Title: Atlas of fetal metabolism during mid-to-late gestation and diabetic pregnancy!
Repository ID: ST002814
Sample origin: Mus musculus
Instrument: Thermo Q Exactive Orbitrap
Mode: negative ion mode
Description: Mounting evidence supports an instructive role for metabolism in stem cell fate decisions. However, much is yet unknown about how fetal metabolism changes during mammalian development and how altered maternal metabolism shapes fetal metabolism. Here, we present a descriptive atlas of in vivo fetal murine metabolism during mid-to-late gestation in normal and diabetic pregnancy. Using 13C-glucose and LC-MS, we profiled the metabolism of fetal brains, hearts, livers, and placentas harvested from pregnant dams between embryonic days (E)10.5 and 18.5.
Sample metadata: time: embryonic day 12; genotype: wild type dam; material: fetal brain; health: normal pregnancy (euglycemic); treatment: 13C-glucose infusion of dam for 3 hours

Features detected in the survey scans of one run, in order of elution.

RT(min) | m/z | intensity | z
18.26 | 739.255 | 3.3e4 | 2
18.26 | 243.979 | 3.2e4 | -
18.26 | 122.974 | 3.1e4 | -
18.26 | 919.689 | 3.0e4 | -
18.26 | 898.199 | 2.5e4 | -
18.26 | 109.039 | 1.8e4 | -
18.31 | 546.821 | 2.2e5 | -
18.31 | 100.994 | 1.7e5 | -
18.31 | 122.980 | 1.4e5 | -
18.31 | 134.984 | 1.4e5 | -
18.31 | 877.702 | 1.1e5 | -
18.31 | 122.970 | 1.1e5 | -
18.31 | 908.700 | 1.1e5 | -
18.31 | 802.734 | 1.0e5 | -
18.31 | 844.716 | 1.0e5 | -
18.31 | 789.399 | 9.8e4 | -
18.31 | 526.824 | 9.4e4 | -
18.31 | 100.957 | 9.3e4 | -
18.31 | 368.381 | 8.7e4 | -
18.31 | 124.000 | 8.6e4 | -
18.31 | 122.961 | 8.1e4 | -
18.31 | 122.929 | 7.5e4 | -
18.31 | 160.963 | 6.5e4 | -
18.31 | 749.756 | 6.3e4 | -
18.31 | 652.785 | 6.3e4 | -
18.31 | 666.276 | 6.2e4 | 2
18.31 | 983.666 | 6.2e4 | -
18.31 | 188.930 | 6.1e4 | -
18.31 | 866.710 | 6.1e4 | -
18.31 | 686.272 | 5.5e4 | -
18.31 | 140.993 | 4.5e4 | -
18.31 | 81.989 | 4.3e4 | -
18.31 | 143.031 | 4.2e4 | -
18.31 | 166.948 | 4.1e4 | -
18.31 | 590.810 | 3.5e4 | -
18.31 | 359.889 | 3.5e4 | -
18.31 | 772.240 | 3.4e4 | 2
18.31 | 99.005 | 3.3e4 | -
18.31 | 295.403 | 3.2e4 | -
18.31 | 99.041 | 3.1e4 | -
18.31 | 114.999 | 2.9e4 | -
18.31 | 389.875 | 2.8e4 | -
18.31 | 655.284 | 2.7e4 | -
18.31 | 633.290 | 2.7e4 | -
18.31 | 184.973 | 2.6e4 | -
18.31 | 825.222 | 2.5e4 | -
18.31 | 845.217 | 2.3e4 | -
18.31 | 206.979 | 2.2e4 | -
18.31 | 272.017 | 2.2e4 | -
18.31 | 158.974 | 2.1e4 | -
18.31 | 131.069 | 2.1e4 | -
18.31 | 449.858 | 2.0e4 | -
18.37 | 268.923 | 2.2e5 | -
18.37 | 100.973 | 2.0e5 | -
18.37 | 237.930 | 2.0e5 | -
18.37 | 771.738 | 1.9e5 | 1
18.37 | 200.955 | 1.9e5 | -
18.37 | 246.941 | 1.4e5 | -
18.37 | 378.883 | 1.4e5 | -
18.37 | 484.847 | 1.3e5 | -
18.37 | 100.987 | 1.3e5 | -
18.37 | 182.987 | 1.3e5 | -
18.37 | 187.953 | 1.1e5 | -
18.37 | 82.973 | 9.9e4 | -
18.37 | 356.902 | 9.0e4 | -
18.37 | 348.385 | 8.4e4 | 2
18.37 | 314.898 | 8.3e4 | -
18.37 | 343.894 | 8.0e4 | -
18.37 | 182.935 | 7.6e4 | -
18.37 | 253.925 | 7.6e4 | -
18.37 | 860.041 | 7.0e4 | -
18.37 | 165.971 | 6.6e4 | -
18.37 | 440.883 | 6.0e4 | -
18.37 | 873.373 | 5.7e4 | -
18.37 | 100.988 | 5.6e4 | -
18.37 | 164.976 | 5.5e4 | -
18.37 | 101.010 | 5.5e4 | -
18.37 | 190.953 | 4.3e4 | -
18.37 | 168.971 | 4.0e4 | -
18.37 | 966.005 | 3.8e4 | -
18.37 | 758.747 | 3.4e4 | -
18.37 | 150.961 | 3.3e4 | -
18.37 | 163.992 | 3.0e4 | -
18.37 | 131.966 | 2.9e4 | -
18.37 | 100.977 | 2.9e4 | -
18.37 | 250.938 | 2.8e4 | -
18.37 | 270.941 | 2.7e4 | -
18.37 | 144.954 | 2.5e4 | -
18.37 | 383.886 | 2.2e4 | -
18.37 | 173.080 | 2.2e4 | -
18.37 | 621.811 | 2.0e4 | -
18.37 | 152.070 | 1.3e4 | -
18.43 | 147.961 | 9.0e4 | -
18.43 | 204.969 | 6.0e4 | -
18.43 | 166.931 | 5.8e4 | -
18.43 | 746.742 | 5.6e4 | -
18.43 | 184.939 | 5.0e4 | -
18.43 | 140.958 | 5.0e4 | -
18.43 | 178.974 | 4.8e4 | -
18.43 | 293.918 | 4.5e4 | -
18.43 | 184.992 | 4.3e4 | -
18.43 | 852.709 | 4.0e4 | -
18.43 | 188.927 | 3.7e4 | -
18.43 | 84.989 | 3.7e4 | -
18.43 | 183.023 | 3.6e4 | -
18.43 | 162.980 | 3.2e4 | -
18.43 | 183.982 | 3.1e4 | -
18.43 | 256.925 | 2.7e4 | -
18.43 | 149.976 | 2.5e4 | -
18.43 | 250.143 | 1.8e4 | -
18.48 | 100.995 | 1.7e5 | -
18.48 | 122.981 | 1.4e5 | -
18.48 | 620.779 | 1.1e5 | -
18.48 | 673.761 | 9.2e4 | -
18.48 | 693.756 | 8.3e4 | -
18.48 | 567.798 | 7.2e4 | -
18.48 | 726.743 | 7.0e4 | -
18.48 | 779.725 | 7.0e4 | -
18.48 | 188.968 | 6.8e4 | -
18.48 | 587.793 | 6.4e4 | -
18.48 | 228.956 | 4.8e4 | -
18.48 | 228.968 | 4.6e4 | -
18.48 | 140.996 | 3.9e4 | -
18.48 | 184.995 | 3.9e4 | -
18.48 | 609.785 | 3.9e4 | -
18.48 | 715.750 | 3.1e4 | -
18.48 | 144.992 | 2.4e4 | -
18.48 | 184.988 | 2.3e4 | -
18.54 | 355.870 | 2.1e5 | -
18.54 | 456.831 | 2.0e5 | -
18.54 | 628.766 | 1.8e5 | -
18.54 | 522.803 | 1.6e5 | -
18.54 | 840.694 | 1.6e5 | -
18.54 | 562.795 | 8.9e4 | -
18.54 | 946.657 | 7.9e4 | -
18.60 | 538.776 | 1.2e5 | -
18.60 | 246.902 | 9.4e4 | -
18.60 | 328.886 | 5.5e4 | -
18.60 | 372.876 | 5.2e4 | -
18.60 | 293.897 | 4.9e4 | -
18.60 | 394.857 | 4.2e4 | -
18.60 | 312.873 | 4.2e4 | -
18.60 | 253.904 | 3.7e4 | -
18.60 | 352.866 | 3.5e4 | -
18.60 | 100.970 | 3.2e4 | -
18.60 | 146.985 | 3.1e4 | -
18.60 | 204.880 | 2.6e4 | -
18.60 | 112.038 | 1.5e4 | -
18.66 | 178.932 | 1.6e5 | -
18.66 | 222.922 | 1.3e5 | -
18.66 | 187.932 | 1.2e5 | -
18.66 | 266.912 | 4.1e4 | -
18.66 | 344.860 | 3.8e4 | -
18.71 | 548.742 | 8.0e4 | -
18.71 | 328.847 | 6.6e4 | -
18.71 | 504.752 | 6.4e4 | -
18.71 | 384.813 | 6.1e4 | -
18.71 | 388.850 | 6.1e4 | -
18.71 | 586.698 | 6.1e4 | -
18.71 | 216.929 | 5.4e4 | -
18.71 | 366.867 | 2.9e4 | -
18.71 | 204.944 | 2.6e4 | -
18.71 | 309.871 | 2.3e4 | -
18.71 | 141.090 | 1.8e4 | -
18.77 | 464.760 | 2.2e5 | -
18.77 | 161.956 | 1.3e5 | -
18.77 | 426.805 | 7.8e4 | -
18.77 | 564.716 | 7.4e4 | -
18.77 | 466.758 | 6.5e4 | -
18.77 | 158.948 | 6.5e4 | -
18.77 | 306.866 | 5.7e4 | -
18.77 | 602.672 | 4.7e4 | -
18.77 | 160.939 | 4.6e4 | -
18.77 | 520.726 | 4.1e4 | -
18.77 | 138.945 | 4.0e4 | -
18.77 | 566.715 | 3.2e4 | -
18.77 | 526.760 | 2.9e4 | -
18.77 | 686.654 | 2.5e4 | -
18.77 | 148.060 | 1.6e4 | -
18.83 | 404.823 | 1.3e5 | -
18.83 | 72.975 | 8.5e4 | -
18.83 | 116.991 | 5.6e4 | -
18.83 | 138.957 | 5.6e4 | -
18.83 | 116.948 | 5.3e4 | -
18.83 | 702.627 | 4.3e4 | -
18.83 | 220.920 | 4.0e4 | -
18.83 | 163.935 | 3.9e4 | -
18.83 | 664.672 | 3.7e4 | -
18.83 | 138.923 | 3.5e4 | -
18.83 | 180.950 | 3.2e4 | -
18.83 | 220.852 | 3.0e4 | -
18.83 | 240.894 | 2.6e4 | -
18.83 | 840.537 | 2.3e4 | -
18.83 | 184.951 | 2.1e4 | -
18.83 | 222.909 | 1.8e4 | -
18.88 | 480.734 | 2.1e5 | -
18.88 | 116.954 | 1.9e5 | -
18.88 | 116.962 | 1.6e5 | -
18.88 | 442.779 | 1.6e5 | -
18.88 | 382.841 | 1.2e5 | -
